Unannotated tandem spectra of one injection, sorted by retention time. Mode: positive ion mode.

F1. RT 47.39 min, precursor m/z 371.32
strong (>30%): 285.009
medium (5-30%): 286.010 355.070 287.007 268.978 356.070 299.061 357.068
weak (<5%): 129.055 266.998 269.978 167.055 303.019 300.062 111.044

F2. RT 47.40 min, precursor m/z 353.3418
strong (>30%): 69.071
medium (5-30%): 95.086 81.070 57.071 83.086 97.102 71.086 109.102 67.055 135.117 111.117 121.101 123.117 85.102 313.204 311.189 107.086 149.133

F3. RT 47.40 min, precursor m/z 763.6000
strong (>30%): 255.232 227.200 393.297
medium (5-30%): 256.235 374.302 228.204 283.263 394.300
weak (<5%): 413.267 233.174 338.342 737.500 375.307 447.291

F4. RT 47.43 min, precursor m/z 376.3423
strong (>30%): 71.086 57.071 95.086 85.102 149.023 81.070 109.102 97.102 83.086
medium (5-30%): 341.305 69.071 89.060 67.055 123.117 111.117 129.018 73.048 121.065

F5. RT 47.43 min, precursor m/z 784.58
strong (>30%): 393.297 413.266
medium (5-30%): 394.300 414.269 301.141
weak (<5%): 395.303 255.231 227.200 415.272 256.235 228.204 281.172 302.145

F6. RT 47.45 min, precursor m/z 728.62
strong (>30%): 537.487 538.491 393.297 340.357
medium (5-30%): 413.266 233.175 679.460 621.417 563.376 309.278 534.283 389.251 539.493 339.178 447.291 505.334 313.273 311.294

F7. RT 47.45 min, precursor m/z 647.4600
strong (>30%): 647.458
medium (5-30%): 441.291 278.284 264.268 347.177 442.295 591.396
weak (<5%): 385.229 233.174 312.326 291.114 279.287 592.400 227.200 265.272 338.341 348.179 321.315

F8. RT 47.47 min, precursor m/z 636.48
strong (>30%): 457.264 175.133 231.159 233.175 189.112 413.266 283.262 458.267 311.293
medium (5-30%): 339.220 338.342 621.418 227.201 255.232 563.376 321.210 581.243 505.335

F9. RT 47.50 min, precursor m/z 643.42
strong (>30%): 253.141 413.266
medium (5-30%): 414.269 301.141 254.144 641.435 233.175 283.262 621.419
weak (<5%): 505.335 211.094 563.376 447.292 415.272 313.203 278.285 309.277 302.143

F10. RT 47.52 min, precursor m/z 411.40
strong (>30%): 301.141
medium (5-30%): 189.016 171.005 149.023 150.027
weak (<5%): 409.184 149.132 123.117 311.188 163.148 339.221 137.133

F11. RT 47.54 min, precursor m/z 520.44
strong (>30%): 324.172 299.062 195.084 149.023 325.177
medium (5-30%): 353.127 309.148 413.266 518.249 268.109 235.977 223.064 300.060 461.177 175.133 491.262 335.116 407.131

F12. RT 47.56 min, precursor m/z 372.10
strong (>30%): 129.055 285.009 111.044
medium (5-30%): 286.010 287.007 355.070 147.065 268.978 268.263 130.058 356.071 299.061 313.205 112.048
weak (<5%): 343.081 357.069 266.999 331.215

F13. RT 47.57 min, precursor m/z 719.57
strong (>30%): 255.232 227.200
medium (5-30%): 256.235 228.204 413.266 233.175
weak (<5%): 522.301 549.487 679.460 621.415 563.377 329.172 521.305 353.127 505.335 447.294 717.364 393.298

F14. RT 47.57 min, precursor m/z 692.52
strong (>30%): 413.266
medium (5-30%): 301.141 227.200 309.279 233.174 679.460 414.268 393.296 282.278 311.294 353.127 621.419
weak (<5%): 505.334 563.374 522.524 447.293 313.201 291.216

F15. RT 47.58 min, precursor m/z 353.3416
strong (>30%): 69.071
medium (5-30%): 95.086 81.070 83.086 57.071 97.102 71.086 109.102 67.055 135.117 73.047 111.117 121.102 123.117 285.009 85.102 91.058 149.133

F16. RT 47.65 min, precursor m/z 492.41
strong (>30%): 353.127 207.102 335.116 265.962 329.177 241.002 149.023
medium (5-30%): 268.959 222.991 266.960 286.969 354.130 413.324 165.091 227.200 413.266 347.187 149.133

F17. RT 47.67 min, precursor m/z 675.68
strong (>30%): 338.341 303.304 321.315 278.284 393.297 233.174
medium (5-30%): 339.345 340.356 290.284 304.307 322.318 284.294 621.417 283.262 505.336 563.377 394.299 579.352

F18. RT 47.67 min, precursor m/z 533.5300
strong (>30%): 353.127 335.116 413.266 219.211 241.002
medium (5-30%): 222.991 149.132 253.141 175.133 237.221 414.270 163.148 268.959 301.141 235.977 341.236 157.122 309.137

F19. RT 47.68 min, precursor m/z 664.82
strong (>30%): 495.265 278.284 175.133 264.268 227.200 439.203 496.268 311.294 157.122 233.174 149.023
medium (5-30%): 621.418 447.293 505.334 283.263 563.377 309.278 279.287

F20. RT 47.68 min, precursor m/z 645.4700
strong (>30%): 253.141 413.266 441.291 414.269
medium (5-30%): 347.176 301.141 254.144 591.396 233.174 621.419 505.335 447.293 563.377 385.228 415.271 227.200 291.114 389.252

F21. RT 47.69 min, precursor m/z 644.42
strong (>30%): 253.141 413.266
medium (5-30%): 414.269 301.141 254.144 233.174 621.420 563.377 505.334 447.291
weak (<5%): 283.262 211.094 415.273 309.278 308.294 389.253 278.284 302.144

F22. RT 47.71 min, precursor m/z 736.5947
strong (>30%): 227.200 255.232
medium (5-30%): 59.050 256.235 228.204 149.023
weak (<5%): 57.034 71.086 57.071 95.086 117.091 87.045 81.071 115.076 89.060 83.086

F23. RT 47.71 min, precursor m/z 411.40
strong (>30%): 301.141
medium (5-30%): 149.023 189.016 171.005 150.027 409.181
weak (<5%): 339.221 167.034

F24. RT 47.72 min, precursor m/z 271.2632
strong (>30%): 57.071 71.086 69.071 95.086 83.086 85.102 81.070
medium (5-30%): 109.101 97.102 121.101 55.055 93.070 103.076 135.117 89.060 107.086 67.055 97.065

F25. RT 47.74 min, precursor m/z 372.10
strong (>30%): 129.055 285.009 111.044
medium (5-30%): 286.009 147.065 287.007 355.069 268.977 268.263 130.058 299.062 356.069 313.204 112.048
weak (<5%): 343.080 357.069 266.998 331.215

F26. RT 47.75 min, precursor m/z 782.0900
strong (>30%): 393.297 413.266
medium (5-30%): 283.263 301.141 394.300 227.200 255.232 414.269
weak (<5%): 284.266 281.172

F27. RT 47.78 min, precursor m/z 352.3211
strong (>30%): 69.071 95.086 81.070 57.071 109.102
medium (5-30%): 71.086 67.055 83.086 97.102 311.189 123.117 85.102 121.101 89.060 135.117 111.117 93.070 153.021

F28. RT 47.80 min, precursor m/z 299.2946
strong (>30%): 57.071 71.086 85.102 69.071 83.086 89.060 97.102
medium (5-30%): 95.086 81.070 271.263 55.055 109.101 121.101 111.117 135.117 149.132 97.065 107.086

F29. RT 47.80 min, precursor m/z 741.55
strong (>30%): 741.548
medium (5-30%): 413.266
weak (<5%): 175.133 227.200 301.141 256.235 228.204 255.232 299.061 551.503 233.174 157.122 359.028 184.073 257.238 229.207 679.462 737.502

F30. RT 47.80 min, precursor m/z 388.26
strong (>30%): 129.055 111.044
medium (5-30%): 147.065 285.009 355.069 133.086 356.070 286.010 130.058 357.067 299.061
weak (<5%): 223.063 225.043 112.048 287.008 268.979 353.127 369.231

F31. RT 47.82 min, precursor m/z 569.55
strong (>30%): 257.247
medium (5-30%): 313.273 258.251 285.276 284.294 175.133 227.200 551.503 413.266 314.276
weak (<5%): 552.506 489.319 157.122 239.236 233.174 286.280 299.257 283.259

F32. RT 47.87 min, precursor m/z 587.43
strong (>30%): 313.273 257.247 551.503 285.278 413.266 552.507 175.133
medium (5-30%): 314.277 585.288 258.251 309.278 239.237 353.127 233.175 286.282 505.336 563.377 283.262

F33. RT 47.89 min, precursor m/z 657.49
strong (>30%): 233.174 413.265 266.172 621.419 563.377 447.292 505.335 313.202 227.200 283.262 389.251
medium (5-30%): 309.278 329.175 414.270 353.127 291.217 301.141 497.384

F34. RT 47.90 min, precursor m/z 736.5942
strong (>30%): 255.232 227.200
medium (5-30%): 256.235 59.050 228.204
weak (<5%): 149.023 57.071 95.086 57.034 71.086 87.045 81.071 117.091 85.102

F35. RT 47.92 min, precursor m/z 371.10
strong (>30%): 129.055 285.009 111.044
medium (5-30%): 286.010 147.065 355.070 287.007 268.263 268.978 299.061 130.058 313.205 112.048
weak (<5%): 356.070 343.081 357.065 266.998 358.105

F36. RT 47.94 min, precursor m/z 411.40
strong (>30%): 301.141
medium (5-30%): 189.016 149.023 171.005 150.027
weak (<5%): 409.183 149.133 135.117 123.117

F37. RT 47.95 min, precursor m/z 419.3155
strong (>30%): 149.023 71.086 57.071 85.102
medium (5-30%): 150.027 120.996 102.985 89.060 95.086 72.090 69.071
weak (<5%): 81.070 121.065 59.050 109.102 83.086 241.001 86.105

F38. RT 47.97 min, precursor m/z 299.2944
strong (>30%): 57.071 71.086 69.071 85.102 83.086 97.102 89.060
medium (5-30%): 95.086 81.070 109.102 55.055 135.117 121.101 111.117 271.262 149.132 67.055 97.065

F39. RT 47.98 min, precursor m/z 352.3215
strong (>30%): 95.086 81.070 69.071 57.071 109.102 71.086 83.086 67.055 97.102
medium (5-30%): 123.117 311.189 85.102 121.101 135.117 153.021 107.086 93.070 55.055

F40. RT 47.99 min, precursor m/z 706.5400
strong (>30%): 227.200
medium (5-30%): 233.175 413.266 579.353 255.232 695.434 353.127 335.117 637.392 521.309 283.262 537.489 292.299 309.278 679.460 282.279 394.300 338.341

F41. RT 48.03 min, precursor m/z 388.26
strong (>30%): 129.055 111.044
medium (5-30%): 147.065 285.009 355.069 133.086 130.058 356.070
weak (<5%): 286.009 357.068 112.048 369.231 177.112 287.007 353.127 299.061 299.189 241.002

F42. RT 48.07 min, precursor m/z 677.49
strong (>30%): 393.297 278.284 290.284 338.341 303.304
medium (5-30%): 394.301 321.315 233.174 264.268 340.356 339.344 291.287 279.287 505.335 621.419 563.375 259.242 447.292

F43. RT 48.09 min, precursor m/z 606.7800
strong (>30%): 353.127 175.133 149.023 335.117 157.122 233.174 133.086 255.231 563.374 227.200
medium (5-30%): 241.002 413.265 239.094 505.335 447.291 135.117 225.042 217.104

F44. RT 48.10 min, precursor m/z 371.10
strong (>30%): 129.055 285.009 111.044
medium (5-30%): 286.010 147.065 355.070 287.007 268.978 268.263 130.058 299.061 356.070 313.204
weak (<5%): 112.048 266.999 357.069 343.080 331.215

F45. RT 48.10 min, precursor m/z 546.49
strong (>30%): 546.488
medium (5-30%): 528.477 305.138 413.266 529.481 157.084 210.185
weak (<5%): 193.013 414.269 510.466 175.133 301.141 353.127 530.485 283.264 306.141 156.077 163.148

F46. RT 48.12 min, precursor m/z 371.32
strong (>30%): 285.009
medium (5-30%): 286.009 355.069 287.007 268.978 356.070 299.061 357.068
weak (<5%): 266.998 269.978 129.055 167.055 303.020 300.062

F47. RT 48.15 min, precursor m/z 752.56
strong (>30%): 413.266 414.269
medium (5-30%): 227.200 301.141 233.174 415.272 393.297
weak (<5%): 302.144 228.204 563.503 313.273 565.516 307.263 309.277 291.216 255.232

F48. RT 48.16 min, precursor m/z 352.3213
strong (>30%): 95.086 81.071 69.071 57.071 109.102 71.086 83.086 67.055 97.102 123.117
medium (5-30%): 311.189 85.102 89.060 121.102 135.117 55.055 107.086 93.070

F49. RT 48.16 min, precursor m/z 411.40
strong (>30%): 301.141
medium (5-30%): 189.016 149.023 171.005 150.027
weak (<5%): 409.182 149.132 123.117 121.102

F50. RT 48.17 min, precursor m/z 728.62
strong (>30%): 537.487 393.297 538.492 233.175 413.267
medium (5-30%): 340.356 309.277 307.261 353.127 339.179 539.490 621.417 447.289 389.248 523.471 338.341 563.377 695.434

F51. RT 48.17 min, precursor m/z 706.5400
strong (>30%): 227.201 233.175 413.266
medium (5-30%): 353.126 695.436 637.393 679.460 579.351 255.233 621.420 463.267 335.117 521.306 307.262 283.261 309.278 338.341 199.169

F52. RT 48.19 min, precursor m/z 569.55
strong (>30%): 257.247
medium (5-30%): 258.251 285.276 313.273 284.294 309.278 175.133 551.503
weak (<5%): 227.200 413.266 489.317 286.280 314.276 233.175 275.258 239.237 157.122 353.127

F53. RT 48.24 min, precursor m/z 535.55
strong (>30%): 353.127 299.061 335.116 227.200 282.279 253.141 241.001
medium (5-30%): 228.204 219.210 222.991 149.132 237.221 163.148 300.062 344.976 354.130 457.351 175.133

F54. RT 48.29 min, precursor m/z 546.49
strong (>30%): 546.488
medium (5-30%): 528.477 305.138 413.266 157.084 529.481 210.185 193.013 414.270 175.133
weak (<5%): 301.141 353.127 306.142 156.077 233.174 510.467 252.148 335.117

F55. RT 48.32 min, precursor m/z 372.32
strong (>30%): 129.055 111.044 285.009
medium (5-30%): 286.010 147.065 287.007 355.069 268.977 268.263 130.058 313.205 299.061
weak (<5%): 112.048 356.070 343.081 357.068 358.104 303.020

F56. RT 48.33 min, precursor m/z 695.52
strong (>30%): 413.266 679.597
medium (5-30%): 301.141 414.269 311.294 278.284 227.201 233.175 255.232
weak (<5%): 518.493 635.608 256.235 679.465 563.378 228.204 422.363 309.278 505.334

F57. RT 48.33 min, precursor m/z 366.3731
strong (>30%): 57.071 69.071 71.086 81.070 95.086 83.086 97.102 109.102 121.101 135.117 85.102
medium (5-30%): 107.086 111.117 67.055 339.218 123.117 93.070 59.050

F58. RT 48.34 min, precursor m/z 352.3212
strong (>30%): 81.071 95.086 69.071 57.071 101.060 71.086 83.086 109.102 97.102 87.045 67.055 59.050 123.117 121.101
medium (5-30%): 55.055 107.086 74.061 85.102

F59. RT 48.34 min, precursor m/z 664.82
strong (>30%): 278.284 495.266 439.203 496.269
medium (5-30%): 175.133 227.200 264.268 279.287 311.294 149.023 233.174 359.028 157.122 551.328 283.263 440.206 309.278 621.420

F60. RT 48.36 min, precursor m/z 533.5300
strong (>30%): 227.200 413.266
medium (5-30%): 353.127 228.204 414.269 301.141 335.116 219.211 149.133 237.221 175.133 255.232 163.148 241.001 299.062 253.141 199.169 222.991

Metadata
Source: Theonella swinhoei
Acquired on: Q Exactive
Preparation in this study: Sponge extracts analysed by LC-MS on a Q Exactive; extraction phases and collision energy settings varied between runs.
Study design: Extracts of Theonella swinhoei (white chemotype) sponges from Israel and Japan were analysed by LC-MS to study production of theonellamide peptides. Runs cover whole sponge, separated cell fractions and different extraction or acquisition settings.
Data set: Theonella swinhoei (white chemotype)
